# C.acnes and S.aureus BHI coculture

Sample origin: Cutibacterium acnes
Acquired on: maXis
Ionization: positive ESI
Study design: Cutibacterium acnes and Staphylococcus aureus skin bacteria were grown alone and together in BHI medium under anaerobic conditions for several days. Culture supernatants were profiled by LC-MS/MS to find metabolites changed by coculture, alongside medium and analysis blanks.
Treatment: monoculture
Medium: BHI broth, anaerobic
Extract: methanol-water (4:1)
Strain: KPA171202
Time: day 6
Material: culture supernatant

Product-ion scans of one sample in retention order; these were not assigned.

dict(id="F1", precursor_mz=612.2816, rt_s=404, mz_values=[186.123, 284.126, 397.206, 244.127, 229.155, 214.117, 187.126, 496.271, 369.220, 187.107, 288.153, 281.086, 399.190, 468.279, 230.117, 155.082, 610.285, 224.106], intensity_values=[1000, 714, 483, 450, 309, 246, 208, 198, 194, 186, 182, 159, 158, 157, 127, 126, 117, 110])

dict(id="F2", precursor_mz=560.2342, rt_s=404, mz_values=[229.155, 263.137, 217.131, 213.087, 245.118, 244.131, 244.096, 199.109, 215.139, 369.137, 380.154, 227.104, 186.092, 102.056, 455.270, 247.135, 147.080, 195.110], intensity_values=[1000, 253, 208, 195, 163, 158, 141, 133, 128, 114, 108, 106, 105, 101, 95, 94, 94, 91])

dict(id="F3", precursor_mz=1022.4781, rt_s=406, mz_values=[1022.475, 496.279, 924.499, 595.344, 383.192, 468.282, 925.499, 244.131, 397.213, 169.130, 344.184, 383.232, 827.422, 497.286, 229.154, 923.408, 793.407, 227.100], intensity_values=[1000, 518, 398, 300, 274, 242, 223, 204, 203, 188, 174, 166, 161, 153, 147, 141, 138, 133])

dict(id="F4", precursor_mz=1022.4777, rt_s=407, mz_values=[1022.480, 496.276, 924.502, 595.344, 383.192, 397.207, 925.514, 244.128, 596.346, 567.347, 468.282, 229.153, 825.441, 625.318, 497.282, 245.111, 923.412, 155.079], intensity_values=[1000, 472, 460, 442, 300, 191, 183, 159, 127, 124, 109, 103, 99, 97, 96, 92, 89, 88])

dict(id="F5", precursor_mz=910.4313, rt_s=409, mz_values=[910.430, 797.347, 798.352, 244.128, 229.154, 215.139, 405.213, 649.336, 344.183, 384.232, 383.230, 650.328, 230.155, 217.134, 799.347, 286.177, 385.234, 284.125], intensity_values=[1000, 89, 50, 35, 31, 29, 28, 27, 24, 20, 19, 16, 15, 14, 12, 12, 12, 11])

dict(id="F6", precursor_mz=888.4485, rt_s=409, mz_values=[383.228, 229.154, 359.160, 286.175, 384.233, 230.158, 506.227, 344.181, 155.082, 360.161, 337.220, 287.181, 252.134, 244.128, 365.218, 385.237, 245.117, 227.103], intensity_values=[1000, 578, 307, 194, 169, 83, 68, 63, 57, 56, 46, 46, 42, 38, 37, 33, 29, 25])

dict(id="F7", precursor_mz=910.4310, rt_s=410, mz_values=[910.431, 797.351, 229.153, 383.226, 798.356, 405.210, 244.132, 384.231, 649.336, 215.140, 344.183, 245.123, 147.076, 799.354, 286.176, 428.217, 650.333, 583.322], intensity_values=[1000, 105, 74, 44, 43, 26, 25, 24, 20, 18, 18, 17, 16, 14, 13, 13, 11, 11])

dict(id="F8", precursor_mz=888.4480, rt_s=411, mz_values=[383.227, 229.154, 359.160, 286.176, 384.231, 344.182, 155.081, 230.158, 506.229, 789.343, 360.163, 244.126, 227.100, 365.215, 337.224, 252.132, 183.147, 245.128], intensity_values=[1000, 543, 290, 189, 174, 107, 83, 65, 62, 46, 46, 44, 42, 38, 36, 32, 23, 22])

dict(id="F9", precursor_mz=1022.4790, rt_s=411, mz_values=[1022.478, 496.275, 924.506, 595.342, 397.206, 925.500, 468.280, 383.193, 497.279, 284.123, 673.348, 244.128, 596.346, 724.386, 793.405, 567.354, 245.116, 527.215], intensity_values=[1000, 438, 374, 252, 215, 186, 161, 159, 143, 143, 116, 114, 110, 105, 96, 76, 74, 74])

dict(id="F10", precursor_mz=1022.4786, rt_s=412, mz_values=[1022.480, 496.275, 924.502, 595.344, 383.192, 925.501, 397.207, 673.357, 468.280, 724.388, 244.128, 497.281, 596.349, 567.351, 284.124, 674.355, 245.114, 725.388], intensity_values=[1000, 476, 378, 229, 224, 188, 168, 158, 134, 124, 110, 102, 102, 99, 98, 75, 63, 63])

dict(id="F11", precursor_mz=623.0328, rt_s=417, mz_values=[623.032, 540.006, 477.989, 558.016, 393.971, 455.987, 475.993, 415.972, 413.977, 541.007, 331.953, 351.961, 289.943, 457.984, 353.954, 287.946, 273.135, 478.988], intensity_values=[1000, 940, 339, 294, 210, 193, 183, 128, 127, 122, 120, 82, 60, 55, 52, 44, 42, 42])

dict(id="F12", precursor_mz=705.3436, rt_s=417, mz_values=[705.343, 688.313, 616.332, 464.247, 244.131, 447.222, 591.301, 229.155, 375.234, 689.318, 351.151, 592.296, 217.135, 617.346, 211.147, 230.112, 226.117, 136.074], intensity_values=[1000, 356, 299, 256, 192, 186, 183, 145, 112, 100, 89, 89, 75, 75, 69, 68, 52, 49])

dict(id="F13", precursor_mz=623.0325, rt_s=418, mz_values=[623.032, 540.006, 477.989, 558.017, 475.993, 393.971, 455.989, 413.978, 415.972, 541.008, 331.953, 351.961, 289.943, 287.945, 457.981, 353.954, 291.938, 391.974], intensity_values=[1000, 950, 369, 313, 235, 206, 206, 139, 132, 122, 106, 86, 68, 50, 48, 47, 41, 41])

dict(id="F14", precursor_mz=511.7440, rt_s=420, mz_values=[284.124, 201.123, 266.150, 397.210, 312.155, 369.210, 496.274, 330.167, 285.124, 468.283, 284.161, 383.188, 245.112, 183.115, 229.153, 155.083, 155.120, 398.212], intensity_values=[1000, 570, 456, 451, 392, 328, 320, 280, 261, 240, 235, 230, 199, 195, 195, 194, 187, 176])

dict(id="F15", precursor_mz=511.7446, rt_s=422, mz_values=[284.125, 312.153, 397.209, 201.122, 266.150, 496.278, 383.192, 300.153, 369.209, 330.165, 197.126, 229.153, 187.073, 284.160, 429.232, 349.173, 468.277, 243.133], intensity_values=[1000, 575, 471, 385, 340, 332, 324, 281, 201, 198, 197, 175, 168, 168, 150, 136, 131, 128])

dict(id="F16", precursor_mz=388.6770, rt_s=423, mz_values=[203.102, 197.129, 136.075, 225.124, 159.077, 185.092, 198.130, 340.150, 187.071, 228.106, 366.165, 383.190, 204.107, 137.077, 223.139, 229.108, 285.177, 207.113], intensity_values=[1000, 953, 534, 239, 198, 121, 90, 86, 85, 65, 60, 57, 56, 54, 50, 41, 40, 32])

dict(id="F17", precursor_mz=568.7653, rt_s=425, mz_values=[186.123, 284.126, 397.209, 312.153, 201.123, 214.118, 230.113, 369.213, 496.278, 398.205, 141.102, 215.136, 244.127, 169.099, 370.217, 245.118, 299.101, 399.223], intensity_values=[1000, 685, 385, 361, 339, 313, 217, 207, 138, 133, 125, 111, 106, 97, 95, 87, 82, 82])

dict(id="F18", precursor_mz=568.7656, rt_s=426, mz_values=[186.123, 284.125, 397.208, 312.155, 201.123, 214.120, 230.112, 141.099, 369.210, 330.161, 285.125, 300.156, 245.112, 496.276, 244.130, 187.126, 299.098, 468.278], intensity_values=[1000, 523, 416, 294, 237, 232, 210, 169, 156, 146, 132, 107, 106, 105, 104, 101, 100, 94])

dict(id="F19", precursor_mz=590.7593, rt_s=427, mz_values=[243.133, 215.138, 352.163, 356.214, 244.130, 324.169, 148.060, 213.088, 277.106, 481.206, 197.127, 147.075, 417.164, 281.124, 357.218, 229.155, 241.086, 259.094], intensity_values=[1000, 653, 332, 300, 247, 239, 196, 190, 187, 169, 164, 161, 152, 151, 150, 150, 141, 139])

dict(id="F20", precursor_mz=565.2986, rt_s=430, mz_values=[230.113, 193.097, 226.118, 221.094, 468.241, 186.124, 446.201, 231.117, 339.204, 213.087, 335.171, 284.123, 312.153, 559.285, 194.099, 229.153, 318.145, 229.119], intensity_values=[1000, 893, 466, 395, 343, 283, 216, 181, 172, 167, 132, 115, 104, 99, 97, 97, 89, 84])

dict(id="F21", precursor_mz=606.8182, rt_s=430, mz_values=[230.113, 136.075, 337.223, 365.218, 231.115, 252.134, 155.082, 213.087, 183.148, 245.130, 229.157, 244.133, 215.139, 217.131, 263.138, 366.221, 399.201, 376.186], intensity_values=[1000, 481, 395, 338, 258, 187, 167, 160, 160, 154, 112, 102, 98, 97, 93, 81, 72, 67])

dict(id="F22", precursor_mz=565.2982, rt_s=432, mz_values=[230.113, 193.097, 221.092, 468.249, 226.118, 186.123, 446.202, 213.086, 339.202, 194.101, 215.140, 198.120, 312.156, 284.123, 243.134, 455.267, 559.291, 244.133], intensity_values=[1000, 711, 369, 308, 291, 159, 146, 142, 138, 91, 88, 82, 82, 80, 80, 79, 79, 79])

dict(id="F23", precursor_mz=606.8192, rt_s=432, mz_values=[230.115, 136.076, 229.155, 244.128, 337.226, 183.147, 365.218, 399.205, 155.082, 261.126, 326.175, 217.133, 213.085, 581.329, 269.164, 279.132, 231.112, 245.121], intensity_values=[1000, 502, 369, 274, 272, 247, 245, 197, 194, 181, 177, 175, 170, 164, 158, 158, 155, 130])

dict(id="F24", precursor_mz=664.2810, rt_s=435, mz_values=[203.102, 136.075, 204.104, 229.154, 119.049, 271.129, 299.121, 233.129, 230.111, 116.070, 366.164, 137.079, 245.079, 215.135, 261.123, 244.126, 227.064, 226.118], intensity_values=[1000, 688, 110, 73, 55, 34, 32, 32, 31, 28, 28, 27, 27, 26, 26, 26, 26, 25])

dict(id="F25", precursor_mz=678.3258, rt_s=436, mz_values=[325.129, 211.143, 353.124, 183.149, 258.050, 326.208, 326.131, 229.157, 244.131, 450.171, 354.127, 116.070, 215.141, 322.171, 255.111, 230.110, 129.099, 216.096], intensity_values=[1000, 865, 858, 796, 432, 265, 242, 198, 171, 162, 84, 84, 67, 67, 63, 63, 62, 56])

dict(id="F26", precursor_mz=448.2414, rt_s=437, mz_values=[349.174, 448.242, 227.068, 133.065, 138.053, 244.131, 130.045, 237.121, 188.072, 350.175, 211.140, 183.152, 146.099, 102.053, 383.183, 216.100, 169.135, 351.205], intensity_values=[1000, 805, 202, 175, 161, 158, 153, 150, 146, 142, 130, 114, 111, 109, 107, 106, 100, 96])

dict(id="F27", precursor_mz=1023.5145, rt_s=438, mz_values=[1023.516, 383.229, 229.154, 910.446, 496.273, 244.133, 384.230, 583.325, 397.207, 627.338, 211.140, 383.193, 924.513, 828.434, 911.426, 245.113, 827.417, 344.190], intensity_values=[1000, 54, 43, 35, 33, 29, 26, 25, 24, 22, 21, 21, 20, 19, 19, 19, 17, 16])

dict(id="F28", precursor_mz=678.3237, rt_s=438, mz_values=[325.128, 183.148, 353.126, 211.143, 258.050, 326.208, 229.154, 326.133, 259.053, 116.070, 354.126, 450.182, 244.128, 184.148, 230.113, 321.165, 212.149, 381.173], intensity_values=[1000, 869, 570, 537, 336, 220, 195, 150, 144, 139, 135, 107, 102, 69, 68, 58, 57, 57])

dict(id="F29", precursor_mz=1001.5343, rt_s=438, mz_values=[383.229, 229.154, 384.231, 627.352, 286.176, 472.242, 245.127, 399.202, 385.229, 628.352, 512.201, 530.299, 244.133, 619.314, 217.135, 230.156, 136.076, 591.319], intensity_values=[1000, 322, 217, 188, 152, 136, 97, 75, 49, 48, 44, 43, 42, 38, 38, 36, 34, 31])

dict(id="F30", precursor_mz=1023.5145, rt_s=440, mz_values=[1023.514, 229.154, 910.426, 583.320, 245.112, 496.273, 455.260, 342.175, 924.495, 383.223, 326.207, 595.336, 925.511, 384.235, 344.180, 567.355, 813.394, 911.438], intensity_values=[1000, 77, 54, 50, 45, 38, 37, 32, 32, 31, 30, 30, 30, 30, 29, 28, 27, 27])

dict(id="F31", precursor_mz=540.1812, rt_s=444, mz_values=[540.180, 411.132, 283.125, 282.096, 393.127, 412.155, 365.138, 265.118, 281.114, 152.033, 229.154, 170.046, 253.080, 215.135, 333.174, 183.142, 236.105, 366.143], intensity_values=[1000, 799, 199, 158, 140, 129, 105, 91, 73, 59, 56, 55, 55, 51, 49, 48, 48, 47])

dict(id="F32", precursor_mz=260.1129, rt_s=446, mz_values=[170.060, 214.143, 188.070, 174.111, 196.135, 136.076, 142.064, 168.137, 140.074, 100.074, 146.098, 243.143, 130.050, 216.033, 171.065, 160.068, 150.128, 123.090], intensity_values=[1000, 693, 379, 272, 214, 190, 174, 152, 130, 100, 93, 91, 85, 79, 73, 73, 72, 71])

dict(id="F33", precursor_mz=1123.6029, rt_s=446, mz_values=[539.284, 652.372, 392.217, 295.164, 344.179, 583.324, 472.240, 540.291, 511.287, 780.424, 653.368, 584.331, 455.264, 781.435, 342.183, 227.104, 473.242, 454.227], intensity_values=[1000, 706, 577, 575, 505, 470, 354, 330, 283, 280, 209, 193, 188, 167, 153, 152, 144, 128])

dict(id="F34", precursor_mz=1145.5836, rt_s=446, mz_values=[1145.587, 229.156, 244.129, 344.178, 245.115, 626.252, 295.179, 652.357, 230.111, 152.058, 326.209, 786.431, 631.187, 362.131, 432.241, 1067.140, 360.188, 504.246], intensity_values=[1000, 151, 96, 72, 68, 61, 54, 48, 46, 46, 44, 44, 41, 39, 39, 38, 37, 37])

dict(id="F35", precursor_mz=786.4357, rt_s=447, mz_values=[786.440, 229.153, 658.381, 326.172, 215.141, 244.130, 245.121, 769.411, 216.093, 213.092, 344.175, 187.075, 445.161, 659.370, 220.083, 242.093, 381.189, 741.409], intensity_values=[1000, 207, 168, 131, 114, 112, 86, 67, 66, 64, 61, 60, 60, 59, 58, 57, 53, 52])

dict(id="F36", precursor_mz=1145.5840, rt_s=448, mz_values=[1145.589, 344.186, 295.165, 1046.519, 540.185, 244.133, 652.366, 583.329, 229.156, 653.381, 540.287, 383.227, 638.356, 326.195, 568.274, 454.237, 926.499, 520.270], intensity_values=[1000, 45, 40, 38, 37, 36, 33, 31, 29, 25, 25, 21, 21, 20, 20, 20, 19, 19])

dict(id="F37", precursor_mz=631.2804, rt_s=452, mz_values=[243.134, 214.107, 102.054, 197.128, 371.145, 244.130, 242.100, 229.154, 196.097, 259.092, 132.102, 155.082, 199.110, 195.112, 215.115, 245.111, 120.079, 241.080], intensity_values=[1000, 498, 486, 452, 402, 240, 223, 183, 180, 158, 154, 137, 113, 112, 106, 101, 99, 94])

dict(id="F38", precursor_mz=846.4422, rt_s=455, mz_values=[119.084, 415.211, 437.193, 135.079, 281.137, 416.216, 120.087, 147.064, 129.053, 282.139, 417.222, 136.084, 133.063, 295.116, 107.085, 432.239, 397.199, 438.197], intensity_values=[1000, 861, 599, 451, 337, 223, 119, 75, 65, 58, 33, 31, 27, 27, 22, 18, 14, 13])

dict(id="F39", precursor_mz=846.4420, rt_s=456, mz_values=[119.084, 415.211, 437.192, 135.079, 281.138, 416.213, 120.087, 147.065, 129.053, 417.216, 282.139, 136.082, 133.063, 244.132, 295.118, 432.235, 263.128, 438.189], intensity_values=[1000, 799, 624, 478, 341, 198, 93, 72, 68, 52, 47, 42, 29, 28, 21, 16, 16, 15])

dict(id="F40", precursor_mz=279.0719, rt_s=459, mz_values=[180.041, 208.033, 233.067, 134.035, 162.029, 164.044, 209.035, 152.043, 181.044, 205.072, 106.039, 136.052, 190.021, 215.055, 234.071, 261.062, 164.107, 182.048], intensity_values=[1000, 431, 294, 162, 147, 120, 88, 75, 75, 67, 59, 55, 49, 44, 38, 38, 36, 36])

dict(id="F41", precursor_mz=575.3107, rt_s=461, mz_values=[215.138, 270.147, 308.196, 195.115, 199.106, 216.140, 229.154, 409.248, 519.291, 230.111, 311.143, 573.339, 217.077, 181.104, 392.242, 440.238, 254.144, 309.157], intensity_values=[1000, 168, 144, 125, 102, 93, 86, 77, 76, 71, 68, 66, 65, 62, 62, 62, 61, 61])

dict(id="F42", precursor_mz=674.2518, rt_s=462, mz_values=[332.144, 235.093, 185.091, 229.152, 333.147, 244.128, 157.095, 314.138, 241.157, 236.097, 230.156, 215.141, 368.233, 186.093, 102.055, 148.057, 315.116, 343.116], intensity_values=[1000, 400, 388, 262, 232, 131, 111, 100, 89, 67, 60, 58, 55, 54, 53, 48, 48, 48])

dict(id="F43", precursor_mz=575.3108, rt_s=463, mz_values=[215.138, 308.196, 270.149, 216.142, 229.156, 253.119, 230.120, 183.150, 391.238, 226.157, 244.091, 167.078, 351.195, 537.308, 541.299, 167.119, 237.125, 247.123], intensity_values=[1000, 270, 224, 191, 185, 184, 171, 162, 134, 131, 123, 122, 118, 109, 104, 102, 101, 98])

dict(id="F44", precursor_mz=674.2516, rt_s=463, mz_values=[332.145, 235.092, 185.092, 229.152, 157.098, 333.150, 244.129, 314.127, 148.061, 295.164, 285.177, 334.153, 245.073, 344.179, 284.134, 245.130, 230.156, 394.167], intensity_values=[1000, 414, 343, 218, 164, 131, 123, 65, 64, 59, 57, 56, 54, 53, 52, 49, 45, 41])

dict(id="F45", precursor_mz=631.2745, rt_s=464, mz_values=[229.097, 184.075, 258.109, 230.100, 241.083, 147.075, 183.093, 223.074, 255.149, 283.145, 130.065, 188.072, 183.148, 356.162, 132.103, 257.091, 243.134, 229.152], intensity_values=[1000, 213, 190, 162, 113, 95, 87, 70, 70, 66, 55, 55, 46, 45, 44, 44, 40, 39])

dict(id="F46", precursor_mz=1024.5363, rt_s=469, mz_values=[539.288, 295.167, 652.371, 392.217, 245.113, 583.321, 511.293, 540.289, 455.266, 653.368, 780.434, 584.326, 512.298, 296.169, 373.169, 355.162, 314.189, 393.218], intensity_values=[1000, 906, 875, 851, 638, 510, 405, 387, 296, 289, 264, 197, 185, 180, 175, 168, 149, 132])

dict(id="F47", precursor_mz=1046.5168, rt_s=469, mz_values=[1046.515, 244.133, 245.108, 230.112, 332.139, 583.326, 455.225, 381.187, 456.287, 247.106, 588.302, 828.437, 227.101, 851.454, 197.129, 246.114, 540.283, 131.072], intensity_values=[1000, 107, 86, 65, 60, 52, 46, 45, 42, 41, 40, 40, 38, 37, 36, 36, 33, 31])

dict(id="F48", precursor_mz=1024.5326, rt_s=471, mz_values=[539.286, 295.165, 245.111, 392.217, 652.371, 583.326, 540.288, 511.288, 373.169, 653.376, 314.185, 342.178, 780.427, 355.158, 584.324, 455.268, 393.218, 512.289], intensity_values=[1000, 802, 634, 633, 619, 559, 493, 477, 333, 261, 246, 227, 221, 213, 199, 183, 181, 146])

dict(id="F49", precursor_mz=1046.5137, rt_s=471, mz_values=[1046.522, 244.122, 245.126, 696.225, 584.333, 229.153, 245.111, 215.138, 247.124, 332.146, 334.176, 376.153, 540.282, 565.229, 1044.464, 417.172, 455.256, 212.097], intensity_values=[1000, 59, 51, 47, 45, 39, 39, 31, 29, 28, 25, 25, 24, 24, 23, 22, 22, 22])

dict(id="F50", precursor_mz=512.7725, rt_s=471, mz_values=[245.118, 295.165, 217.131, 209.090, 342.179, 455.265, 472.295, 358.207, 181.095, 170.114, 392.211, 229.150, 116.069, 355.162, 155.081, 244.131, 238.084, 242.145], intensity_values=[1000, 454, 416, 255, 207, 181, 180, 176, 160, 156, 151, 132, 127, 123, 118, 118, 112, 108])

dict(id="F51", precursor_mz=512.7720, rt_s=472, mz_values=[245.118, 295.166, 217.135, 342.182, 358.216, 455.264, 167.115, 170.116, 244.137, 392.213, 130.052, 199.069, 209.091, 427.275, 365.141, 229.153, 343.188, 116.071], intensity_values=[1000, 391, 383, 222, 173, 170, 146, 146, 143, 116, 115, 114, 113, 109, 107, 96, 95, 91])

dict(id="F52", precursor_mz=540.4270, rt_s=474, mz_values=[340.322, 283.262, 341.324, 540.425, 123.115, 284.267, 102.092, 366.336, 124.118, 342.329, 244.134, 187.105, 305.133, 367.337, 239.096, 227.098, 169.060, 285.267], intensity_values=[1000, 405, 292, 219, 168, 109, 92, 74, 38, 37, 36, 36, 30, 29, 22, 22, 21, 21])

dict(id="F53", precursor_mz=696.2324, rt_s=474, mz_values=[696.234, 567.193, 453.199, 622.029, 324.149, 229.153, 454.209, 325.154, 266.115, 302.152, 354.120, 244.128, 694.339, 342.183, 394.166, 136.073, 183.147, 417.172], intensity_values=[1000, 463, 403, 267, 176, 147, 144, 107, 102, 102, 98, 97, 95, 94, 78, 78, 77, 76])

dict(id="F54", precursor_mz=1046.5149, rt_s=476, mz_values=[1046.525, 245.115, 917.495, 583.313, 244.132, 332.142, 653.263, 229.159, 230.113, 696.245, 540.297, 849.415, 653.385, 541.300, 440.261, 229.099, 653.343, 828.427], intensity_values=[1000, 30, 24, 19, 18, 18, 16, 16, 16, 16, 16, 16, 13, 12, 12, 11, 10, 10])

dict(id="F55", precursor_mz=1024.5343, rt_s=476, mz_values=[539.286, 392.217, 295.164, 245.112, 652.368, 583.324, 540.289, 511.290, 653.369, 355.159, 584.325, 314.186, 393.220, 373.174, 296.167, 780.432, 512.290, 455.264], intensity_values=[1000, 752, 652, 607, 595, 468, 376, 345, 240, 238, 209, 206, 194, 185, 179, 167, 139, 131])

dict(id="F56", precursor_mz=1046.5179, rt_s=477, mz_values=[1046.517, 245.113, 849.395, 344.174, 227.103, 827.425, 215.138, 647.348, 917.492, 583.322, 653.374, 696.230, 653.243, 383.224, 508.238, 540.298, 507.205, 781.441], intensity_values=[1000, 45, 27, 24, 20, 20, 19, 19, 18, 17, 16, 16, 15, 14, 14, 13, 13, 13])

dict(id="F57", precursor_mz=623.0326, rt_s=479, mz_values=[540.007, 623.033, 477.989, 558.017, 393.970, 475.995, 455.988, 415.972, 413.977, 541.007, 331.953, 351.961, 289.944, 457.981, 373.965, 269.937, 395.964, 478.986], intensity_values=[1000, 953, 340, 302, 250, 221, 184, 158, 131, 116, 104, 76, 57, 53, 51, 42, 39, 38])

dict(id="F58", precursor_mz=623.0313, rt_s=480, mz_values=[540.006, 623.033, 477.990, 558.016, 475.994, 393.970, 455.987, 413.978, 415.972, 541.008, 331.954, 351.960, 457.983, 333.951, 289.944, 290.926, 559.020, 478.985], intensity_values=[1000, 944, 413, 345, 252, 244, 225, 139, 135, 117, 105, 92, 58, 57, 57, 56, 52, 51])

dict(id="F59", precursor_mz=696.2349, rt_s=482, mz_values=[696.229, 453.196, 229.157, 567.193, 203.100, 324.151, 622.021, 244.128, 568.181, 354.129, 257.119, 568.208, 328.147, 230.118, 301.159, 213.082, 480.138, 634.317], intensity_values=[1000, 425, 286, 206, 196, 185, 161, 159, 123, 116, 113, 105, 105, 94, 83, 75, 74, 73])

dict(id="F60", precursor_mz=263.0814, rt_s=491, mz_values=[185.071, 136.075, 167.060, 186.074, 140.050, 183.089, 174.108, 168.061, 263.084, 216.033, 119.046, 213.068, 261.136, 184.093, 217.128, 219.081, 148.079, 124.042], intensity_values=[1000, 416, 340, 140, 122, 116, 100, 96, 81, 76, 74, 57, 55, 38, 33, 32, 30, 30])
